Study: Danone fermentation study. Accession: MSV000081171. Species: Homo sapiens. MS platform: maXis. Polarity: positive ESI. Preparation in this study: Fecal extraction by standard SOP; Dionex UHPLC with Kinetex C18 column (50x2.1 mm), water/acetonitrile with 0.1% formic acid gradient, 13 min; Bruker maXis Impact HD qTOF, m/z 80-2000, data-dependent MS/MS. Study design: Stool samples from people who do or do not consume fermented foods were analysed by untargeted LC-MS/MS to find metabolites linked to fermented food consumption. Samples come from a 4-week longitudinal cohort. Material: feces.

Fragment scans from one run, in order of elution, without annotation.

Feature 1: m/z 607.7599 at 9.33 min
81.0321 <65> / 117.0916 <63> / 186.1252 <69> / 244.1663 <58> / 247.8295 <97> / 267.1759 <58> / 286.8577 <70> / 447.2936 <92> / 505.3351 <72> / 563.3798 <100>

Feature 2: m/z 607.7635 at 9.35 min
117.0914 <100> / 175.1323 <51> / 186.1263 <78> / 247.8303 <67> / 267.1745 <60> / 389.2514 <53> / 438.2875 <48> / 447.2919 <60> / 505.3372 <61> / 563.3795 <57>

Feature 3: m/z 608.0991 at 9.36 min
99.0818 <53> / 175.1318 <75> / 228.8184 <50> / 267.1779 <100> / 286.8595 <62> / 305.8755 <50> / 438.2933 <65> / 447.2948 <72> / 505.3362 <82> / 563.3751 <63>

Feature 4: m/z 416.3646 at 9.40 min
123.0798 <2> / 150.0675 <9> / 151.0752 <55> / 152.0801 <9> / 164.0815 <3> / 177.0886 <5> / 191.1068 <14> / 416.3654 <100>

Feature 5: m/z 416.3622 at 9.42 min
123.0776 <4> / 150.0682 <19> / 151.0753 <90> / 152.0792 <11> / 191.1054 <13> / 192.1112 <6> / 416.3661 <100>

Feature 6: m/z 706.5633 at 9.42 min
117.0921 <6> / 175.1337 <7> / 227.1996 <9> / 355.2630 <63> / 356.2664 <18> / 365.1349 <100> / 366.1414 <12> / 373.2703 <15> / 703.5085 <10> / 704.4758 <13>

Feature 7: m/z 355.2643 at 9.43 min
119.0857 <7> / 137.1326 <6> / 187.1546 <6> / 199.1473 <8> / 213.1643 <6> / 215.1790 <6> / 227.1785 <6> / 263.1912 <5> / 338.3380 <6> / 355.2656 <100>

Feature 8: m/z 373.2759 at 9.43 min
149.0609 <43> / 159.1213 <12> / 199.1544 <11> / 209.1308 <10> / 229.1553 <8> / 239.1808 <18> / 240.1816 <10> / 355.2631 <100> / 356.2674 <13> / 357.2704 <10>

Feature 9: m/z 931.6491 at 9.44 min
99.0807 <7> / 101.0690 <5> / 273.1895 <5> / 447.2901 <7> / 621.4181 <6> / 880.2780 <7> / 928.6492 <6> / 929.1610 <21> / 929.6726 <24> / 931.6468 <100>

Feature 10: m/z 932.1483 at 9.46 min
117.0915 <6> / 389.2507 <3> / 795.5424 <4> / 880.9476 <4> / 928.6602 <4> / 929.1703 <19> / 929.6647 <27> / 930.1700 <11> / 930.6412 <31> / 932.1480 <100>

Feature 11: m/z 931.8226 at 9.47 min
117.1129 <3> / 447.3765 <3> / 621.5322 <4> / 679.5927 <3> / 737.6456 <3> / 928.3369 <3> / 928.8184 <3> / 929.3428 <18> / 929.8460 <24> / 931.8224 <100>

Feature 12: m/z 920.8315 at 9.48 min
117.1141 <100> / 175.1664 <88> / 233.2188 <53> / 244.2122 <52> / 273.2401 <58> / 302.2646 <74> / 447.3811 <43> / 621.5376 <45> / 916.7902 <58> / 917.2957 <44>

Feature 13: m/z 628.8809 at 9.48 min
117.1130 <7> / 186.1588 <6> / 215.1868 <10> / 267.2248 <5> / 447.3757 <6> / 505.4325 <9> / 563.4872 <5> / 621.5367 <5> / 625.6238 <8> / 628.8821 <100>

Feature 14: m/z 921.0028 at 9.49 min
117.1353 <100> / 175.1989 <79> / 186.1951 <53> / 233.2624 <67> / 244.2588 <52> / 273.2915 <75> / 302.3239 <60> / 621.6542 <46> / 916.9705 <56> / 917.4696 <55>

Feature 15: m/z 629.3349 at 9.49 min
117.1355 <5> / 175.1969 <4> / 215.2253 <5> / 389.4014 <5> / 438.4542 <4> / 447.4635 <4> / 505.5208 <4> / 563.5861 <5> / 621.6547 <4> / 629.3349 <100>

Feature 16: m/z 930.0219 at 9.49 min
389.3959 <17> / 447.4581 <16> / 505.5247 <15> / 563.5934 <19> / 621.6576 <24> / 679.7122 <25> / 737.7817 <36> / 795.8474 <21> / 928.5181 <17> / 930.0229 <100>

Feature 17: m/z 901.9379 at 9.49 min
87.0771 <22> / 99.1185 <3> / 261.2677 <3> / 878.9327 <11> / 879.4257 <6> / 879.9271 <5> / 880.4302 <3> / 899.4662 <30> / 899.9643 <25> / 901.9434 <100>

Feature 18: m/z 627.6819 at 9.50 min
99.1183 <48> / 115.1206 <48> / 117.1349 <72> / 186.1931 <71> / 267.2752 <58> / 447.4617 <100> / 561.5677 <56> / 563.5817 <49> / 625.7341 <99> / 627.6880 <54>

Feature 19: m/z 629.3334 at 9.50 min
99.1184 <4> / 117.1345 <5> / 215.2307 <4> / 247.9243 <6> / 267.2773 <5> / 389.4015 <3> / 505.5228 <4> / 621.6641 <3> / 627.6852 <4> / 629.3352 <100>

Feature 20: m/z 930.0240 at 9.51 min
87.0767 <13> / 117.1352 <20> / 505.5293 <19> / 563.5936 <23> / 621.6537 <14> / 679.7153 <19> / 737.7861 <22> / 795.8417 <21> / 853.9095 <19> / 930.0193 <100>

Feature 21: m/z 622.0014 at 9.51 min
117.1358 <98> / 186.1949 <94> / 215.2246 <59> / 244.2581 <79> / 267.2786 <58> / 273.2928 <69> / 380.3918 <59> / 447.4635 <91> / 505.5284 <60> / 619.6108 <100>

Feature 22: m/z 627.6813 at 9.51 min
81.0606 <100> / 117.1356 <87> / 186.1939 <59> / 247.9221 <79> / 267.2803 <77> / 305.9832 <64> / 447.4598 <92> / 563.5882 <80> / 621.6561 <96> / 625.7303 <85>

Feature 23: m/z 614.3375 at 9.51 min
87.0772 <79> / 99.1178 <46> / 108.1270 <100> / 115.1193 <51> / 117.1330 <89> / 175.1974 <95> / 186.1954 <57> / 195.2243 <59> / 215.2339 <51> / 233.2643 <59>

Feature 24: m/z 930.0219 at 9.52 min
389.3982 <11> / 447.4636 <10> / 505.5252 <13> / 621.6544 <17> / 679.7183 <19> / 737.7828 <17> / 795.8441 <17> / 927.0433 <9> / 928.5190 <13> / 930.0202 <100>

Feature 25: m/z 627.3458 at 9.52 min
117.1346 <78> / 186.1969 <49> / 215.2281 <54> / 247.9235 <100> / 267.2793 <47> / 305.9858 <54> / 447.4632 <93> / 563.5873 <47> / 621.6509 <60> / 625.7354 <72>

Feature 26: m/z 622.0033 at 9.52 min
99.1168 <58> / 117.1343 <100> / 247.9231 <56> / 389.3966 <76> / 409.4231 <55> / 447.4670 <65> / 505.5220 <56> / 563.5858 <53> / 619.3186 <47> / 619.6014 <79>

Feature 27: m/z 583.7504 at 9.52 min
111.1226 <33> / 139.1649 <52> / 149.1911 <41> / 181.2295 <24> / 213.2650 <25> / 227.2863 <36> / 299.3700 <100> / 300.3731 <22> / 529.6993 <33> / 547.7158 <75>

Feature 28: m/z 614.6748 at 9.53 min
87.0778 <47> / 99.1181 <49> / 108.1263 <74> / 115.1190 <57> / 117.1349 <100> / 137.1581 <40> / 175.1987 <50> / 186.1936 <30> / 233.2612 <30> / 611.6202 <28>

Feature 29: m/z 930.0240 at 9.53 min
447.4633 <11> / 505.5249 <13> / 563.5893 <14> / 621.6532 <14> / 679.7195 <17> / 737.7844 <15> / 795.8467 <9> / 927.0420 <10> / 927.5479 <12> / 930.0238 <100>

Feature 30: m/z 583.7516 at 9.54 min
125.1455 <66> / 135.1689 <84> / 139.1644 <67> / 153.1860 <60> / 167.2067 <55> / 171.1989 <65> / 299.3730 <48> / 529.7015 <60> / 547.7153 <100> / 548.7128 <48>
